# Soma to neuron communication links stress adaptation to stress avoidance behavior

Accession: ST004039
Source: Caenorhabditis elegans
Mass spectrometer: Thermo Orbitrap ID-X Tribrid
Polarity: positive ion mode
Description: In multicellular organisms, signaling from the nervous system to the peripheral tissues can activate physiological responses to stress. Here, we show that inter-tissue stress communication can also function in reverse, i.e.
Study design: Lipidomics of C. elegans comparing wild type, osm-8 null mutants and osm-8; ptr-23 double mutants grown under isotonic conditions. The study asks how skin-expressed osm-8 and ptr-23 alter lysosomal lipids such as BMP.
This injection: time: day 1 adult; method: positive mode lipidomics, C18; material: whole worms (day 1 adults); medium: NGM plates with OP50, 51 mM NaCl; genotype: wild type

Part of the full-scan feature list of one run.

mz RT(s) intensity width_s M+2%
854.590 399 4.5e5 11 -
876.039 399 2.6e5 6 -
825.583 399 2.3e5 17 -
316.175 401 2.1e5 40 -
801.582 401 1.9e5 15 -
325.201 401 1.7e5 170 -
676.491 402 3.1e5 9 -
810.563 402 3.0e5 12 -
796.548 402 2.4e5 9 -
1342.959 402 1.8e5 6 -
846.563 402 1.8e5 9 -
840.574 404 3.3e5 9 -
853.578 404 2.7e5 11 -
418.243 404 2.5e5 81 -
348.238 404 2.2e5 20 -
378.248 404 1.6e5 17 -
786.564 405 1.3e6 8 10
822.564 405 1.1e6 12 -
820.548 405 9.3e5 9 -
406.243 405 3.9e5 23 -
774.528 405 1.9e5 9 -
829.582 407 4.3e5 8 -
436.254 407 2.7e5 76 -
332.207 407 2.4e5 40 -
488.394 407 2.1e5 18 -
418.280 407 1.7e5 21 -
717.461 408 2.2e5 9 -
360.202 408 1.8e5 38 -
717.210 408 1.7e5 12 -
955.609 410 1.6e5 8 -
714.507 411 8.5e5 15 11
830.589 411 7.4e5 14 18
834.504 411 3.8e5 8 -
808.548 411 3.5e5 12 -
796.513 411 2.2e5 9 -
870.575 411 2.0e5 8 -
836.520 413 6.4e5 9 15
384.383 413 4.5e5 18 -
872.590 413 3.0e5 9 -
360.238 413 2.7e5 35 -
774.504 413 2.7e5 12 -
437.345 413 1.7e5 20 -
450.270 413 1.6e5 23 -
756.516 413 1.5e5 8 -
744.517 414 1.8e5 8 -
842.590 416 4.1e5 9 -
408.259 416 3.3e5 21 -
413.266 416 2.5e5 20 -
392.264 416 2.3e5 20 -
446.363 416 2.1e5 6 -
283.154 416 1.9e5 85 -
478.301 416 1.8e5 23 -
374.253 418 2.2e5 23 -
762.564 418 1.9e5 14 -
826.560 421 2.0e5 9 -
794.496 421 2.0e5 8 -
269.138 421 1.6e5 23 -
806.472 421 1.5e5 8 -
814.029 422 3.3e5 9 -
825.022 422 2.1e5 12 -
1214.295 422 1.6e5 8 -
1225.787 422 1.6e5 8 -
702.507 424 1.1e6 9 11
1241.940 424 1.0e6 6 26
802.498 424 3.8e5 21 -
802.601 424 3.5e5 11 -
802.474 424 3.1e5 12 -
840.493 424 2.9e5 17 -
919.652 424 2.2e5 9 -
889.642 424 2.0e5 18 -
798.528 425 3.4e5 8 -
787.506 425 1.7e5 12 -
955.610 425 1.6e5 11 -
1433.414 425 1.5e5 26 -
812.580 427 2.6e5 18 -
432.295 427 2.0e5 76 -
390.248 428 3.3e5 12 -
852.574 428 3.1e5 14 -
408.259 428 2.9e5 11 -
758.533 428 2.6e5 11 -
780.517 428 2.4e5 11 -
464.285 428 2.4e5 33 -
352.233 428 2.0e5 11 -
462.306 428 1.7e5 37 -
350.217 430 3.0e5 33 -
466.425 430 2.8e5 6 -
774.564 430 2.1e5 12 -
446.275 430 1.7e5 35 -
812.520 431 8.5e5 11 -
848.591 431 4.4e5 11 23
750.506 431 2.0e5 21 -
427.378 433 3.7e5 8 -
932.539 433 1.5e5 14 -
816.554 434 7.6e5 9 12
889.615 434 1.8e5 9 -
1264.809 434 1.7e5 11 -
800.580 436 1.4e6 9 -
828.471 436 2.8e5 8 -
1253.317 436 2.8e5 9 -
866.510 437 3.7e5 12 -
839.542 437 2.8e5 12 -
929.675 437 2.2e5 11 -
828.594 439 1.1e6 11 -
828.486 439 4.6e5 11 -
915.659 439 3.1e5 11 -
784.511 439 1.7e5 9 -
828.457 439 1.7e5 9 -
707.594 439 1.7e5 6 -
1102.204 439 1.6e5 8 -
788.522 440 1.5e6 8 -
414.430 440 1.1e6 6 -
361.383 440 7.1e5 8 -
484.436 440 5.5e5 8 -
584.452 440 3.7e5 6 -
440.446 440 3.0e5 6 -
945.669 440 2.3e5 12 -
851.036 440 1.9e5 12 -
419.386 442 1.6e6 6 -
442.462 442 7.9e5 8 -
371.306 442 3.2e5 12 -
874.543 442 2.4e5 6 -
818.592 442 1.5e5 11 -
334.186 444 6.0e5 170 -
822.564 444 6.0e5 8 -
762.502 444 5.6e5 15 -
413.266 444 3.0e5 14 -
404.228 444 1.7e5 18 -
399.383 445 1.0e6 8 -
883.533 445 3.0e5 8 -
905.514 445 2.5e5 8 -
623.503 445 2.3e5 6 -
1492.037 445 1.8e5 9 -
390.212 445 1.7e5 126 -
820.511 445 1.5e5 8 -
774.504 447 1.9e6 9 10
810.576 447 9.5e5 8 -
702.507 447 6.4e5 9 -
690.506 447 3.5e5 12 -
760.548 447 2.9e5 8 -
916.548 447 2.2e5 6 -
888.517 447 2.0e5 9 -
378.248 447 1.5e5 20 -
856.605 447 1.5e5 8 -
436.342 448 5.4e5 18 -
448.290 448 3.4e5 20 -
348.238 448 2.2e5 17 -
290.196 448 2.1e5 33 -
300.180 448 2.1e5 18 -
388.269 448 2.0e5 20 -
462.270 448 1.9e5 20 -
448.254 448 1.8e5 41 -
422.275 448 1.7e5 18 -
366.373 450 3.2e5 14 -
402.248 450 2.0e5 20 -
358.222 450 1.7e5 21 -
462.306 451 1.8e5 17 -
800.520 453 1.8e6 14 -
722.475 453 4.4e5 8 -
862.607 453 3.7e5 9 -
255.159 453 2.0e5 40 -
814.538 454 8.9e5 11 -
840.574 454 2.6e5 9 -
778.500 454 2.2e5 14 -
836.591 456 8.7e5 12 22
828.512 456 3.2e5 12 -
838.535 456 3.0e5 12 -
874.607 456 1.8e5 12 -
875.609 456 1.7e5 8 -
852.574 457 7.3e5 11 -
915.659 457 1.6e5 9 -
866.510 459 2.1e5 11 -
828.605 460 7.7e5 9 -
828.486 460 3.4e5 11 -
839.540 460 3.2e5 11 -
678.507 460 2.2e5 9 -
851.035 460 1.6e5 6 -
1253.317 460 1.5e5 6 -
758.533 462 2.5e5 11 -
782.497 462 1.8e5 8 -
776.543 463 1.6e5 12 -
738.507 465 4.8e5 9 -
350.217 465 3.2e5 35 -
760.548 465 3.0e5 8 -
334.222 465 2.9e5 17 -
670.468 466 1.1e6 9 -
690.506 466 4.8e5 11 -
788.579 466 3.2e5 9 22
736.491 466 3.0e5 11 -
1456.988 466 2.2e5 8 -
782.533 466 2.0e5 8 -
808.488 466 2.0e5 8 -
854.569 468 1.3e6 9 21
698.499 468 9.9e5 8 15
711.494 468 5.7e5 8 -
346.222 468 4.8e5 14 -
404.264 468 3.4e5 17 -
302.196 468 2.7e5 15 -
413.266 468 2.5e5 14 -
352.233 468 1.9e5 12 -
740.545 468 1.6e5 6 -
776.520 469 3.4e5 12 -
408.259 469 3.1e5 14 -
448.290 469 2.9e5 15 -
812.543 469 2.6e5 8 -
392.264 469 2.3e5 15 -
836.578 472 3.4e5 8 -
834.563 472 3.2e5 9 -
724.514 472 2.1e5 8 -
750.503 474 2.1e5 9 -
908.539 474 1.7e5 11 -
710.475 475 1.6e6 8 9
814.537 475 6.8e5 11 -
696.483 475 4.6e5 12 69
764.523 475 4.2e5 14 -
804.631 475 3.0e5 14 -
891.656 475 2.7e5 14 -
827.039 475 2.1e5 11 -
815.542 477 6.6e5 12 -
842.510 477 2.8e5 17 -
1483.003 477 2.5e5 8 -
905.673 477 2.4e5 14 -
707.569 477 1.9e5 6 -
1228.811 477 1.8e5 12 -
748.491 477 1.6e5 11 -
888.560 477 1.5e5 6 -
804.514 478 1.6e6 11 9
804.617 478 5.5e5 11 -
804.475 478 3.3e5 11 -
823.526 478 2.0e5 12 -
1217.317 480 2.7e5 11 -
921.668 480 2.0e5 17 -
804.503 482 1.4e6 12 11
828.541 482 5.7e5 11 -
804.489 482 5.3e5 14 -
1198.812 482 2.1e5 11 -
852.552 483 3.4e5 11 -
813.537 483 2.9e5 6 -
354.373 485 3.7e5 6 -
797.037 485 3.6e5 6 -
1482.053 485 3.0e5 8 30
853.643 485 2.5e5 9 -
796.535 485 2.2e5 11 -
1179.805 485 2.1e5 6 -
778.028 485 1.6e5 12 -
824.591 486 1.7e6 8 17
766.501 486 4.9e5 14 -
883.653 486 1.6e5 6 -
839.554 489 7.5e5 8 -
736.492 489 7.1e5 8 -
786.507 489 6.9e5 8 -
812.591 489 3.6e5 8 -
802.596 489 2.6e5 14 -
822.528 489 1.9e5 6 -
776.519 491 9.0e5 9 -
705.554 491 4.8e5 8 -
686.475 491 3.9e5 9 -
334.222 491 2.4e5 20 -
332.207 491 2.3e5 24 -
374.254 491 1.9e5 18 -
364.233 492 3.5e5 21 -
350.217 492 2.8e5 20 -
836.578 492 2.5e5 8 -
448.290 492 2.5e5 21 -
413.266 494 4.4e5 12 -
346.222 494 4.0e5 23 -
406.243 494 3.6e5 23 -
393.409 494 3.6e5 8 -
320.207 494 2.5e5 44 -
437.345 494 2.0e5 15 -
309.326 494 1.7e5 9 -
335.367 494 1.5e5 8 -
435.381 495 8.9e5 8 -
796.512 495 7.3e5 8 16
395.388 495 5.8e5 9 -
888.559 495 4.5e5 9 -
279.159 495 4.3e5 81 -
678.506 495 3.2e5 9 -
390.249 495 3.1e5 23 -
430.425 495 2.1e5 8 -
802.535 497 1.9e6 12 -
823.604 497 7.2e5 8 -
724.491 497 3.4e5 9 -
764.520 498 9.4e5 11 -
436.342 498 5.9e5 17 -
745.547 498 3.4e5 9 -
404.264 498 2.8e5 23 -
464.285 498 2.0e5 23 -
352.233 498 1.9e5 17 -
812.520 500 5.0e5 9 -
718.619 500 3.3e5 8 -
380.228 500 2.9e5 27 -
800.592 500 2.9e5 9 -
408.259 500 2.7e5 18 -
388.269 500 2.3e5 20 -
392.264 500 2.0e5 20 -
848.591 501 3.3e5 8 -
427.378 501 1.9e5 11 -
462.306 501 1.7e5 20 -
797.544 501 1.6e5 12 -
774.504 503 2.3e5 9 -
480.477 504 3.2e5 6 -
810.576 504 2.0e5 6 -
818.569 506 1.8e6 9 18
483.419 506 1.5e5 9 -
830.516 507 7.5e5 12 14
686.475 507 7.4e5 9 -
830.528 507 6.6e5 12 16
841.559 507 2.7e5 14 -
447.347 507 2.2e5 8 -
1256.341 507 1.6e5 6 -
831.506 507 1.5e5 14 -
411.419 509 4.7e5 8 -
814.595 509 3.2e5 11 -
868.525 509 2.5e5 11 -
830.610 510 8.4e5 12 -
760.549 510 2.6e5 20 -
917.673 510 1.9e5 14 -
947.685 510 1.7e5 12 -
1398.019 513 7.8e5 8 43
723.588 513 6.1e5 9 -
784.489 513 1.8e5 6 -
362.298 513 1.8e5 8 -
514.483 513 1.6e5 8 -
1360.003 515 5.2e5 8 34
1348.003 515 4.0e5 8 37
1309.988 515 4.0e5 6 -
816.542 515 1.8e5 8 -
800.591 516 5.9e5 8 23
674.475 516 3.2e5 12 -
856.585 516 2.8e5 11 20
1484.069 516 2.4e5 11 43
836.579 516 1.8e5 9 -
914.575 518 6.6e5 8 -
886.513 518 3.7e5 8 25
413.266 518 2.0e5 12 -
392.264 518 1.7e5 14 -
858.482 520 4.9e5 9 31
436.342 520 4.3e5 12 -
776.520 520 3.4e5 9 -
686.475 520 3.0e5 9 -
721.585 520 2.7e5 9 -
812.591 520 2.6e5 8 -
728.522 520 2.5e5 9 -
899.509 520 1.8e5 8 -
418.280 520 1.8e5 12 -
430.280 521 1.6e5 23 -
712.491 523 1.6e6 8 12
732.545 523 1.1e6 9 -
838.606 523 9.9e5 15 14
827.555 523 5.9e5 6 -
788.591 523 2.3e5 8 -
780.506 524 2.6e5 18 -
828.551 526 1.8e6 11 -
864.621 526 9.5e5 9 13
816.552 527 4.0e5 18 -
852.613 527 3.2e5 15 -
792.592 529 7.0e5 12 -
792.491 529 4.0e5 12 -
817.558 529 3.6e5 12 -
806.519 529 3.5e5 11 -
893.672 529 2.4e5 12 -
385.346 529 2.0e5 403 -
810.553 529 1.5e5 11 -
804.046 530 3.4e5 11 -
879.659 530 3.2e5 12 -
909.670 530 1.9e5 11 -
792.602 532 1.3e6 11 -
792.615 532 6.4e5 8 -
793.596 532 6.0e5 9 -
1199.317 532 2.5e5 8 -
792.629 532 2.0e5 12 -
833.578 533 3.1e5 8 -
1481.105 533 1.6e5 6 -
762.564 535 3.3e5 9 -
852.551 535 3.2e5 8 -
1484.066 535 1.8e5 8 -
1498.084 536 1.9e5 21 -
730.581 536 1.6e5 8 -
752.520 538 1.3e6 9 -
724.491 538 8.4e5 9 -
788.591 538 6.7e5 8 14
840.551 538 4.0e5 11 -
728.522 538 3.5e5 11 -
876.622 538 3.2e5 8 -
1460.068 538 2.6e5 6 -
402.249 538 1.9e5 29 -
358.222 538 1.5e5 27 -
392.264 539 2.3e5 26 -
374.254 539 1.8e5 30 -
406.243 541 3.9e5 26 -
390.249 541 3.3e5 29 -
334.222 541 2.7e5 27 -
448.290 541 2.7e5 26 -
332.207 541 2.5e5 29 -
432.295 541 2.4e5 24 -
413.266 541 2.3e5 26 -
721.585 541 1.7e5 6 -
827.555 542 3.7e5 8 -
341.196 542 1.6e5 44 -
290.196 542 1.5e5 30 -
